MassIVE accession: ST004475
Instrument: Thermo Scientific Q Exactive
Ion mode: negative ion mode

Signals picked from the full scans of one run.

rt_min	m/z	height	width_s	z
5.96	973.526	2.1e5	12	-
5.96	692.072	2.0e5	6	-
5.96	130.060	1.9e5	4	-
5.97	591.024	3.0e5	7	-
5.97	283.028	3.0e5	19	-
5.97	627.018	1.7e5	3	-
5.97	141.195	1.2e5	14	-
5.97	851.024	6.6e4	3	-
5.98	365.031	2.0e5	10	-
5.98	119.054	1.8e5	4	-
5.98	140.009	1.4e5	8	-
5.98	510.024	1.3e5	10	-
5.98	728.021	7.1e4	6	-
5.98	892.027	6.5e4	2	-
5.98	128.045	4.7e4	6	-
5.99	856.076	4.7e4	4	-
6.00	143.071	1.7e5	6	-
6.00	551.443	1.3e5	6	-
6.00	171.027	1.3e5	9	-
6.00	769.021	1.3e5	5	-
6.01	697.997	2.4e5	6	-
6.01	137.991	2.2e5	7	-
6.01	82.003	2.0e5	2	-
6.01	791.981	1.7e5	3	-
6.01	140.749	9.8e4	6	-
6.01	862.505	4.1e4	5	-
6.02	615.994	3.0e5	5	-
6.02	130.060	2.0e5	3	-
6.02	259.091	1.9e5	4	-
6.02	575.996	1.6e5	4	-
6.02	180.957	1.1e5	8	-
6.03	201.057	2.5e5	15	-
6.03	468.706	2.1e5	5	-
6.03	545.015	1.9e5	7	-
6.03	553.011	1.7e5	7	-
6.03	199.008	1.5e5	6	-
6.03	142.996	1.4e5	7	-
6.03	657.498	1.3e5	4	-
6.03	82.003	1.3e5	3	-
6.03	944.006	8.3e4	10	-
6.04	463.012	2.7e5	12	-
6.04	155.032	1.4e5	5	-
6.04	668.976	1.3e5	6	-
6.04	709.978	1.1e5	10	-
6.04	447.067	1.1e5	3	-
6.04	446.981	4.1e4	3	-
6.04	113.993	4.0e4	7	-
6.04	862.003	1.7e5	2	-
6.04	460.330	1.1e5	5	-
6.04	519.347	1.0e5	14	-
6.04	698.499	8.7e4	3	-
6.04	139.748	7.5e4	6	-
6.04	575.495	3.8e4	3	-
6.05	417.322	1.6e5	57	-
6.05	832.981	1.1e5	5	-
6.05	926.965	1.1e5	5	-
6.05	526.987	8.6e4	5	-
6.05	739.500	8.5e4	10	-
6.06	114.936	1.4e5	6	-
6.06	122.022	8.8e4	15	-
6.07	126.905	3.0e5	4	-
6.07	130.060	2.2e5	8	-
6.07	328.984	2.0e5	18	-
6.07	648.046	1.0e5	8	-
6.07	404.003	3.6e4	5	-
6.07	322.995	3.1e4	2	-
6.08	381.009	3.3e5	16	-
6.08	459.326	2.8e5	15	-
6.08	220.991	9.0e4	8	-
6.08	235.973	8.0e4	27	-
6.08	141.060	7.6e4	3	-
6.08	379.233	7.3e4	3	-
6.09	140.987	9.8e4	6	-
6.09	627.975	9.0e4	2	-
6.09	135.045	8.4e4	3	-
6.09	532.982	6.7e4	14	-
6.09	614.985	6.6e4	11	-
6.09	141.058	5.6e4	8	-
6.10	141.036	3.2e5	12	-
6.10	163.024	8.5e4	11	-
6.10	128.045	7.8e4	26	-
6.10	140.986	6.4e4	8	-
6.10	435.223	6.3e4	6	-
6.11	246.981	1.6e5	40	-
6.11	157.031	5.4e4	5	-
6.11	374.013	3.2e4	5	-
6.12	402.037	3.4e5	8	-
6.12	238.031	1.9e5	8	-
6.12	566.043	1.2e5	6	-
6.12	320.092	6.7e4	4	-
6.12	475.254	5.5e4	5	-
6.12	395.228	5.3e4	4	-
6.12	403.264	5.3e4	5	-
6.12	519.316	5.2e4	3	-
6.13	225.994	3.6e5	10	-
6.13	307.997	2.7e5	7	-
6.13	265.075	2.6e5	7	-
6.13	484.039	2.2e5	8	-
6.13	97.066	2.2e5	7	-
6.13	472.003	1.7e5	12	-
